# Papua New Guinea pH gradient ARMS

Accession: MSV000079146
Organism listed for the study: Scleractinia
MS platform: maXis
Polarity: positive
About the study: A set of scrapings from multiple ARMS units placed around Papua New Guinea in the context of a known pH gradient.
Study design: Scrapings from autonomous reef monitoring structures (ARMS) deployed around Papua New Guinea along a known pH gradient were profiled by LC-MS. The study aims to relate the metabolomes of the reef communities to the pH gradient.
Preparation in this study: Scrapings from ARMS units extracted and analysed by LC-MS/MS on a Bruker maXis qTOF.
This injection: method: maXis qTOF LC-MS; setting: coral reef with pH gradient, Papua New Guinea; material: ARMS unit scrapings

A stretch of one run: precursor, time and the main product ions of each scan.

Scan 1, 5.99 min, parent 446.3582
98.9837;59 102.0544;72 109.1083;78 111.1152;76 132.0641;61 144.1028;61 160.1230;80 168.0097;70 195.9620;72 199.0385;67 201.1274;76 215.0231;58 218.1365;62 219.2077;65 236.1480;1000 237.1494;271 261.1133;79 261.1455;74 284.9193;63 286.2411;74 311.0296;62 311.1875;57 354.1513;59 363.1062;67 381.8994;80 387.2542;61 390.9051;105 428.3340;132

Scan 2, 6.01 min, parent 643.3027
121.1023;227 161.0948;203 176.9989;454 203.0493;327 205.2018;207 243.9312;211 265.0085;558 278.1850;203 283.0140;1000 283.2309;327 284.0245;219 299.2012;227 311.1257;199 357.0595;586 364.3337;235 401.2686;287 402.2696;195 403.2761;207 447.2375;219 450.2477;223 463.2214;367 464.2234;243 481.2333;430 592.5408;207 625.2862;235 640.2936;207 641.1500;219 641.2596;203

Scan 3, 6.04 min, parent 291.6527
91.0743;161 95.0865;345 98.0024;186 104.1054;432 112.9944;234 116.9896;152 125.0019;304 135.1192;155 139.0337;152 150.0354;168 158.0330;314 162.9445;180 166.9414;155 180.9575;298 184.0716;1000 185.0799;177 192.9572;343 208.1284;150 210.9655;277 216.9103;155 216.9748;241 226.0133;232 228.9747;220 235.1404;180 240.0312;220 240.0975;289 257.0905;152 271.1134;164

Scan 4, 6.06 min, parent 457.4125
107.0869;158 109.1022;172 114.0547;172 116.0705;1000 140.0702;188 149.1296;198 158.0273;185 158.0774;214 168.9476;168 173.0202;228 175.1419;165 184.0764;158 196.0430;178 199.1034;188 201.0853;158 225.9748;145 245.0352;145 315.2809;178 331.1265;149 334.2848;244 355.1487;175 362.1743;165 366.0441;228 367.1987;191 380.3208;238 381.3191;162 398.3250;350 398.3700;175

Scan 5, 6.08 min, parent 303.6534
91.0538;248 92.0548;82 104.1134;126 105.0741;97 112.9923;106 124.9987;89 147.1146;81 149.0948;89 162.1366;100 173.1276;87 181.0325;95 184.0695;153 191.0269;81 192.9621;97 205.0871;81 210.0417;103 210.9657;97 212.2351;1000 213.2391;227 240.0984;121 243.9957;108 256.9591;90 265.1037;95 267.1231;92 274.1425;119 291.1344;82 301.2314;82 301.3143;95

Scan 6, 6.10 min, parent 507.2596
104.1071;184 112.0739;84 125.0004;100 126.0059;91 131.0480;142 133.0563;103 134.0614;100 137.0598;95 156.0982;92 166.0624;84 184.0743;217 216.1570;92 222.1098;1000 223.1132;247 235.0909;112 236.9211;97 259.1074;105 265.2429;116 286.1444;189 293.0527;106 308.1252;169 309.1268;91 336.0955;89 337.0996;91 347.1675;95 490.3288;91 504.8177;127 507.2543;355

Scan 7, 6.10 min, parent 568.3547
104.1084;405 104.1296;73 105.1169;58 124.9972;117 129.0647;67 137.0271;61 157.0979;97 162.9790;73 167.0669;63 184.0708;1000 184.1141;61 185.0758;119 226.9550;73 258.1055;60 262.9304;60 284.1138;58 323.1460;69 330.3192;58 345.2012;60 386.2877;60 418.8697;65 470.8957;63 484.2958;68 507.2477;63 508.2413;70 508.2802;72 551.3320;100 568.3463;178

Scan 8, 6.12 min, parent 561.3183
97.0253;535 104.1077;819 132.1032;595 159.1196;423 184.0734;431 220.9316;733 277.0891;414 288.9239;483 293.1305;466 293.1593;440 294.8708;431 297.1650;379 304.1565;448 312.8887;423 346.8146;431 391.2194;431 399.2632;371 406.2127;388 427.1741;397 439.2029;405 447.2492;1000 448.2582;552 459.7713;440 502.2863;440 503.2439;560 517.3514;405 558.2171;379 559.3415;414

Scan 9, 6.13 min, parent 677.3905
151.0701;531 169.0920;663 178.0267;521 201.0932;480 226.9386;408 229.0843;633 253.0716;572 265.2553;469 295.1648;582 306.9570;459 309.2067;490 336.9199;500 344.9196;694 345.2079;418 412.8177;439 437.3155;643 447.2475;1000 449.2532;510 476.8083;428 540.8297;428 544.3530;449 568.9610;418 569.2933;490 584.0802;541 619.3086;408 646.2310;500 651.2443;480 674.7700;572

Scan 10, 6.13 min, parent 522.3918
121.0994;630 128.0648;531 158.9640;839 159.1145;765 163.1439;802 164.1546;592 171.1088;728 184.0770;654 208.1332;901 236.1474;1000 236.9310;580 263.0235;654 265.1873;518 293.1373;753 295.1443;716 315.2058;592 325.2488;691 329.0934;580 330.9699;666 347.1483;580 363.1739;630 385.0206;518 385.1651;790 452.2448;642 482.2822;679 489.3226;592 505.2461;568 507.2432;617

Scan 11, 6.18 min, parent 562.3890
104.1052;1000 132.0993;742 158.9662;336 184.0648;636 211.1006;406 233.0833;315 238.1268;357 247.1258;301 289.1464;301 293.1285;336 293.2406;427 295.1506;392 297.1370;315 297.2382;308 297.2880;476 334.8438;343 367.1970;371 370.2084;462 400.2333;308 412.2025;399 420.3438;336 459.8601;343 471.2610;350 476.3381;315 501.2793;727 502.2657;350 523.2743;371 560.1785;357

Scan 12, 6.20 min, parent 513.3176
104.1049;567 131.0842;412 153.1021;464 184.0688;536 185.0408;495 185.1249;423 226.9863;443 242.2806;577 245.0997;752 261.2124;453 304.8994;505 308.9160;474 313.2652;495 319.8477;484 322.9876;433 345.2187;412 369.2138;412 375.1689;495 399.2589;649 421.1974;443 450.2911;453 472.2427;608 477.4295;495 485.1619;464 494.2919;639 507.1665;443 510.3582;1000 511.2354;660

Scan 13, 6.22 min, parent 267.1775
98.9840;1000 104.1112;108 107.0867;154 120.0832;104 131.0004;71 131.0869;115 136.9292;101 136.9501;101 143.0034;196 149.0127;115 154.9648;207 155.1060;129 162.9966;48 166.0830;60 177.0113;129 184.0706;115 192.9535;138 254.9909;143 265.1616;99

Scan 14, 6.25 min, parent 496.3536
104.1061;281 105.1103;121 113.0748;107 145.1128;114 163.0172;118 163.1468;92 175.0444;98 175.0760;89 177.0857;100 184.0704;1000 185.0726;94 186.0779;111 194.0806;89 211.0986;98 224.1951;107 236.1514;183 282.9042;96 292.8756;109 293.2197;94 300.9309;127 313.2679;201 318.8920;94 325.2815;91 331.0540;100 437.1709;118 478.3236;123 480.3796;116 491.0731;116

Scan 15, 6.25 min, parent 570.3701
76.0935;76 104.1060;179 138.0729;86 142.9418;78 146.9816;90 178.1600;80 184.0709;1000 185.0510;102 185.0723;182 203.0996;83 225.9807;78 258.0993;102 262.9144;86 269.1403;78 288.9211;109 289.1546;98 305.1993;92 369.1997;75 448.3182;78 465.3087;90 466.3046;92 496.8055;89 504.3351;90 505.2964;78 509.2621;173 510.2520;124 568.3691;106 570.3683;121

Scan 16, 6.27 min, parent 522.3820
91.0553;103 125.0028;98 143.1038;109 184.0724;1000 185.0749;224 235.1279;111 236.1488;370 258.1093;92 265.2531;134 282.0550;138 293.1690;111 298.9425;121 301.1109;90 304.9078;103 339.2888;226 349.2404;107 355.1529;100 407.3703;96 417.0151;123 421.2811;117 433.2894;88 451.2144;117 485.2607;90 497.2499;100 503.3619;92 504.3604;103 513.1700;109 522.3846;850

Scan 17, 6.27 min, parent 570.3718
104.1075;150 125.0073;183 146.9842;142 176.9854;147 184.0742;1000 185.0689;173 220.9340;142 225.0067;176 226.9484;287 239.2351;129 245.1071;137 271.2376;140 271.9723;127 283.0519;181 290.1576;124 303.1588;132 304.1403;147 342.1801;147 364.2912;150 417.1533;129 422.8921;124 450.2468;129 476.1758;129 509.2639;222 510.2959;137 511.2359;176 557.2416;155 568.3462;300

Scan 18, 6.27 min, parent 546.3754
104.1022;136 107.9682;119 109.0712;89 146.9785;104 184.0720;1000 194.0725;102 236.1392;117 242.8688;123 274.9178;117 290.1441;102 309.1308;106 311.0900;125 339.2889;138 359.2528;108 360.2494;89 374.9625;96 417.8324;110 440.8787;110 457.2819;108 474.1845;117 485.1949;104 485.2577;125 497.2410;91 507.2457;144 521.2719;93 526.3552;96 531.7891;102 546.3785;172

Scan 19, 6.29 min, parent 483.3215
104.1055;343 124.9989;147 165.0942;81 166.0608;96 173.0825;83 183.1104;86 184.0715;290 186.0821;95 191.1029;1000 192.1041;158 199.1673;102 223.1617;83 242.0744;78 247.0886;77 307.1138;92 308.2938;102 315.1907;716 315.2799;87 316.1955;295 317.1963;110 321.9692;78 328.1913;81 340.2928;83 350.1653;92 390.3104;80 422.4239;75 464.3443;104 481.2161;101

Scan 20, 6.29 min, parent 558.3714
93.9411;96 104.1051;248 105.1064;98 106.1085;136 107.0497;102 125.0001;200 165.1556;98 166.8788;102 168.0811;96 184.0705;1000 185.0715;165 186.1391;112 226.1476;128 227.0854;118 232.9257;112 238.9417;122 239.2340;206 259.1131;96 295.0997;145 301.2472;126 307.1556;104 313.2775;185 354.8701;100 442.1480;98 466.2352;145 490.2870;108 520.1616;96 555.2631;96

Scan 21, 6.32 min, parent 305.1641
97.1016;222 104.1107;280 107.9657;245 112.9903;333 114.9530;369 124.9956;236 130.0747;271 136.9291;249 139.0258;316 148.0931;253 150.0468;262 158.0418;329 161.1367;222 174.8701;267 180.9593;320 184.0708;1000 189.0311;271 194.9488;218 198.9567;245 212.2362;222 227.0134;218 231.1128;351 237.1040;338 237.1252;289 262.1654;258 263.1524;267 296.0234;227 303.1371;267

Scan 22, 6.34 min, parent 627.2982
288.9248;97 290.9242;106 338.2667;101 341.8082;110 358.8756;96 362.8870;99 364.2151;92 395.2067;96 400.7851;92 454.1147;101 486.9015;103 524.2704;96 531.2382;144 533.2569;348 534.2766;108 536.2435;184 537.7996;114 538.2599;383 539.2673;706 540.2679;343 549.2617;106 565.2876;128 583.2918;144 591.2614;274 592.2730;148 609.2724;1000 610.2759;511 611.5396;112

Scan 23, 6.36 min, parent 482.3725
98.9818;82 104.1070;1000 105.1128;183 106.1027;90 124.9997;82 140.9906;70 163.1188;80 166.0596;112 166.0883;74 167.9711;99 181.0305;95 181.0779;88 184.0712;510 185.0752;87 191.1020;220 211.1449;88 238.0664;74 283.2088;91 308.3086;114 311.2664;138 315.1217;77 325.1634;80 339.2883;88 371.2215;74 397.1988;95 402.9390;80 403.2467;74 423.2271;85

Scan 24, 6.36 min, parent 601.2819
104.1073;654 123.0633;654 131.0848;718 135.0772;654 157.0979;718 158.0397;769 187.0204;782 191.0784;769 251.1792;807 270.9816;807 284.9901;769 287.1748;641 315.2136;705 337.0996;833 337.2312;807 361.0198;821 378.2293;641 395.3170;782 446.1548;628 489.3369;654 500.2670;641 506.2408;667 571.7617;718 583.4419;654 595.2548;667 595.3082;744 598.2386;654 599.2917;1000

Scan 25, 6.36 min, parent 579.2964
98.0948;49 107.9660;46 119.0823;49 133.0241;49 142.9360;53 147.9846;49 149.0200;81 151.0777;49 161.0942;51 169.0484;49 221.1540;89 230.9908;164 249.0029;126 341.0477;89 341.0762;52 343.0304;49 353.2667;1000 354.2672;159 354.3351;60 355.1823;58 355.2661;78 357.1638;48 395.2537;50 407.1889;49 423.2885;53 463.2012;48 531.1761;51 579.2983;82

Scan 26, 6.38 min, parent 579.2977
104.1071;62 149.0196;51 179.1251;47 188.9847;48 197.1308;46 212.9906;62 230.9884;101 249.0032;125 288.9340;43 313.2655;43 314.2773;47 315.8139;46 329.0790;49 341.0447;94 353.2655;1000 354.1658;57 354.2707;355 388.8533;42 393.2178;47 395.2820;52 397.2722;46 436.1302;42 445.2945;50 446.2716;43 468.9784;48 482.2997;43 515.2170;54 579.2902;107

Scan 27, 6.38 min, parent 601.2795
104.1072;524 131.0686;655 138.0655;786 158.0819;607 177.0297;524 198.9681;845 215.0140;595 221.1299;631 223.0845;703 242.1210;536 262.9170;703 263.1817;572 313.2690;607 337.2195;559 345.0363;1000 355.1441;595 363.2536;619 373.2443;619 392.8785;643 441.2783;643 472.1870;572 499.1449;643 521.2336;607 525.8055;750 542.1774;786 588.8952;690 599.2393;631 599.3539;655

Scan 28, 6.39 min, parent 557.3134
96.0866;164 109.1059;175 121.1002;150 123.1138;290 127.1431;161 136.9873;167 137.1331;265 141.1625;145 184.0712;481 190.9980;142 209.0070;134 239.2340;1000 240.2350;426 257.2318;150 258.2622;137 263.1849;172 276.2581;164 305.1013;142 313.2716;951 314.2755;292 331.2778;145 341.1671;194 350.8552;172 398.1505;158 405.2506;137 493.3415;148 498.2427;139 555.3685;145

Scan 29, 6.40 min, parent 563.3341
104.1067;1000 132.1020;760 146.9812;307 162.9989;255 165.0917;271 177.1303;349 183.1131;276 185.0383;271 205.0466;240 220.9211;292 252.1542;323 259.0587;240 324.1370;318 351.1831;234 363.2383;224 384.9267;307 389.2009;229 394.0428;328 401.2858;339 402.2671;333 409.4883;240 413.0723;224 430.3306;302 475.2666;245 503.2437;302 516.3242;370 548.2322;344 561.3443;510

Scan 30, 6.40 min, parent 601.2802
141.0678;667 165.0891;855 191.1385;840 203.1842;753 226.9475;1000 231.0191;956 247.1606;696 248.1534;739 250.8979;725 251.1376;725 262.9169;797 267.1385;840 271.0005;753 276.1290;739 303.1922;797 311.0641;696 325.2128;826 343.2323;942 350.9034;753 377.1570;681 396.8766;768 421.2508;710 539.3448;681 547.3938;681 548.4093;696 556.3047;667 561.3246;884 581.2552;826

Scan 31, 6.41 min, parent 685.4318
90.9789;680 241.1773;667 262.9169;547 264.1333;547 297.1683;533 309.1330;640 310.9342;840 324.9006;1000 351.0936;613 357.1608;533 389.2260;587 400.0190;587 406.3289;520 407.2561;613 421.2712;587 442.8682;653 446.2672;600 450.1689;653 493.2838;520 514.2776;507 569.0510;574 577.2317;734 597.2457;533 611.0698;587 615.2932;520 622.3630;600 649.4879;520 658.7977;840

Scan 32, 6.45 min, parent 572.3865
104.1067;362 105.1107;54 124.9993;111 151.1486;61 171.1040;60 173.0777;52 183.2051;53 184.0723;1000 185.0735;70 186.0750;57 199.0371;56 258.1104;93 259.1027;57 269.1630;62 289.1579;77 297.3166;63 340.8260;54 361.1975;54 371.1639;72 380.2213;54 390.2485;60 467.3105;73 468.3226;88 488.2896;54 494.1738;69 551.2760;60 554.3638;103 555.3626;61

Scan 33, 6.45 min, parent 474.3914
97.1019;115 135.0009;112 147.0708;126 163.9739;106 203.0854;117 210.0848;140 220.9321;99 234.0423;163 234.9078;101 234.9383;115 236.0470;92 236.1476;1000 236.1877;122 237.1488;140 313.2062;117 314.9415;103 340.8554;119 389.2466;103 405.1552;103 424.8458;108 428.2163;96 435.2379;101 443.2840;99 451.1670;103 456.3640;211 457.3670;204 471.7425;119 472.2964;117

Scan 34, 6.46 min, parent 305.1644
104.1073;486 107.0848;486 125.0627;507 140.0371;377 140.9169;464 163.1289;377 172.9599;406 182.0918;710 184.0709;428 197.0138;413 209.1167;428 217.1207;457 218.1248;486 223.1176;449 224.1316;725 225.1317;435 231.1395;471 237.1172;1000 240.0940;398 244.1257;493 244.1572;493 246.1254;891 253.1266;435 254.1339;362 258.0065;362 258.1225;978 259.1169;507 267.1299;384

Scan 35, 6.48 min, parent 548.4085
104.1077;450 121.0996;306 124.9981;306 142.9322;319 163.0755;262 194.9298;275 235.1335;325 236.1448;1000 237.1488;381 256.8951;312 289.9299;325 322.1735;262 323.1709;381 344.2330;300 350.9042;306 351.1055;281 357.1427;231 395.4751;319 437.1830;244 449.1907;244 449.3172;256 488.2982;256 493.3511;275 507.1051;287 530.3825;344 531.3657;443 545.3201;344 546.3756;319

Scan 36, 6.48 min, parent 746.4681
122.0783;81 184.0755;96 217.1290;157 258.1469;1000 259.1503;189 276.1563;85 282.0176;78 288.9209;85 292.0858;78 311.9218;90 353.2980;79 360.8949;93 372.2288;131 373.2180;97 375.2585;82 376.2276;78 390.2413;129 394.8975;82 472.2909;78 476.2313;99 489.3029;167 490.3149;88 492.3173;84 502.3320;132 510.8498;90 568.1362;88 718.4746;82 728.5114;78

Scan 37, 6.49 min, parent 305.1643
107.9659;856 111.0796;396 113.0155;360 117.0689;450 129.0511;432 133.0999;396 141.0658;405 157.1003;450 175.1417;522 180.9627;531 187.1425;531 200.1943;477 202.0769;477 233.1601;324 236.9345;468 237.1193;648 238.1246;1000 239.2992;486 242.1028;612 246.1234;459 258.1215;531 264.9091;369 267.2237;504 268.1452;549 272.1194;441 283.1417;378 296.0550;342 303.1616;369

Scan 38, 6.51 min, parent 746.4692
109.0957;160 174.9650;211 176.9556;151 197.1280;139 217.1291;145 218.1332;154 226.9505;142 258.1453;1000 276.1610;157 278.7779;130 305.9188;133 306.2356;133 307.1592;151 322.3944;130 360.8905;160 372.2405;160 373.1942;151 386.1109;145 390.2443;178 402.8982;136 403.7095;145 456.9633;148 474.3864;166 488.2182;178 489.3135;423 502.3345;151 619.6899;187 621.2664;136

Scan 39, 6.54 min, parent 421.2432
109.1019;152 111.0376;94 121.1016;85 123.0409;101 141.0901;107 146.9793;1000 147.1164;83 147.9843;98 179.0345;103 181.1043;74 185.1305;87 196.9492;137 203.0447;94 204.0476;114 221.0523;405 265.0609;74 275.1180;119 307.2115;103 315.1846;87 321.1436;899 322.1456;333 331.2270;81 332.2179;78 346.1723;74 355.0390;89 355.2265;103 361.2459;80 378.2091;90

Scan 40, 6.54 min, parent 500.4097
98.9836;395 135.0029;331 144.0987;863 158.9655;524 185.0736;323 193.1220;492 194.9961;379 236.1422;734 237.1455;379 298.8760;387 305.1638;411 316.8970;323 321.1663;403 327.2295;331 335.1795;508 339.2905;395 372.1108;355 388.8375;371 409.2816;403 410.2904;1000 427.2152;323 441.2278;355 443.2705;468 455.3736;427 468.1433;331 476.2304;363 485.2103;315 498.3936;355

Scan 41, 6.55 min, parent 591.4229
104.1070;758 136.0501;709 150.1249;742 159.1321;694 161.1014;774 224.1171;677 246.1355;661 262.9234;822 270.8532;774 319.1934;774 331.1763;613 359.2778;774 367.0718;709 369.9219;709 386.2634;645 389.2065;742 397.2733;677 397.3566;629 419.3006;887 423.1852;677 526.3030;774 531.3557;1000 533.2750;694 536.2665;952 545.3703;774 584.2052;694 589.3618;839 589.3713;822

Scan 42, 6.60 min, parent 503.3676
104.1010;316 134.9845;346 144.0978;324 149.1293;309 158.1195;309 194.1079;434 200.1236;522 211.0780;338 233.1963;471 236.1480;390 236.1781;375 288.9273;375 294.8026;478 298.8881;375 319.2078;368 325.2698;338 326.2655;324 328.3647;331 330.1993;331 365.1223;309 367.3199;390 401.2542;346 403.1581;309 421.2838;353 444.3566;449 500.3831;331 501.3351;449 501.3937;1000

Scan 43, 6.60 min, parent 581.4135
119.0799;177 135.1133;171 144.0931;168 151.0750;171 152.0796;180 161.1015;155 163.1134;166 171.1141;160 175.1099;152 183.1160;268 198.9653;210 217.1527;210 221.1540;251 226.9498;160 235.1406;163 278.1436;152 286.1701;204 287.1709;168 292.2249;171 303.2306;168 319.1971;155 355.2079;160 371.2170;155 383.2498;210 489.3401;403 515.3171;1000 563.4158;168 579.4242;155

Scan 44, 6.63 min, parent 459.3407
105.0738;1000 156.1711;820 183.0890;541 183.1105;377 187.0554;492 203.0992;705 268.9341;475 278.9075;902 281.1790;508 293.2260;951 319.1224;721 324.8972;344 343.2104;721 357.2664;279 358.8631;787 362.3855;459 376.8828;410 380.3255;672 399.1789;820 413.2708;721 415.1786;787 417.9082;311 432.9399;443 442.2907;787 457.2355;541 457.2921;721

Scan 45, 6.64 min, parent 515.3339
125.0580;610 189.0833;844 214.9878;883 231.1312;909 246.9418;558 248.9443;805 249.0071;610 252.1323;1000 258.1531;948 261.1098;649 263.2043;805 283.3490;584 288.8833;610 288.9171;636 291.0727;766 319.2184;649 326.9308;597 343.2178;662 399.1795;597 399.9038;727 423.2155;675 445.1960;584 458.1512;766 477.1648;584 485.1888;584 485.2239;636 511.1955;727 513.3030;636

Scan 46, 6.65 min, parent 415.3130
94.0203;517 123.0819;689 131.0026;322 140.0204;505 144.0333;667 153.0900;195 171.0829;322 227.1335;586 273.1213;391 283.2016;1000 297.2802;414 301.2411;253 333.2005;552 334.2657;437 338.2876;494 372.1724;667 377.1843;368 382.9148;482 412.2357;230

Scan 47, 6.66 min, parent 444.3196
193.1275;529 199.0607;753 207.1696;553 214.9177;529 244.9130;435 248.1598;565 249.2206;576 274.9762;729 277.1586;565 279.1934;435 281.1655;459 318.0744;388 319.2006;494 324.1156;447 330.2498;482 331.0061;447 345.1192;400 365.1412;694 370.8795;388 372.8522;529 383.1702;1000 398.1902;400 401.1624;459 402.1914;400 427.2934;482 428.3022;565 437.1948;424 441.2741;447

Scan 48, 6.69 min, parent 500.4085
104.0989;106 112.1200;137 117.0730;100 158.9652;204 161.1317;115 167.1412;142 186.1310;117 198.0987;124 200.1222;126 222.1401;113 226.9453;232 235.0965;135 236.1475;1000 237.1531;192 249.1075;102 250.1766;100 286.9482;131 314.8772;117 323.2848;168 363.1928;150 371.1621;139 374.1637;104 375.1845;104 383.1912;102 385.2822;117 393.3005;113 435.8807;115 482.3846;299

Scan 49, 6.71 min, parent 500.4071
112.9981;194 134.1001;164 141.0535;212 144.1019;154 144.1191;191 145.1075;164 149.1314;197 151.1481;182 158.9607;236 177.0930;161 195.0014;218 210.1332;161 221.1325;215 236.1453;1000 237.1495;164 246.1039;194 265.1156;188 273.1866;203 284.1196;161 288.9167;161 293.1266;161 311.1902;212 316.8647;158 339.2798;197 437.1859;291 461.2583;282 482.3889;491 483.3887;236

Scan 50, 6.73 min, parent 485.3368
120.0786;93 151.1505;91 191.1015;570 192.1080;111 214.0430;78 217.0965;96 231.1731;82 236.1465;312 261.2154;122 312.3200;91 316.9107;93 317.2049;1000 318.2133;289 319.2159;116 339.1587;82 341.3035;252 342.3086;96 345.2296;80 349.2311;98 355.1172;100 365.1424;85 365.1748;102 383.2062;132 394.0818;96 401.1713;96 405.1842;87 410.2250;151 419.1777;134

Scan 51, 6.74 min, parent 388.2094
119.0927;927 158.9261;623 160.9042;608 172.9619;783 188.9187;840 204.9267;594 207.1377;754 216.9235;667 242.1825;739 262.9262;608 277.0952;768 285.1638;608 303.1779;667 324.3268;551 351.1789;1000
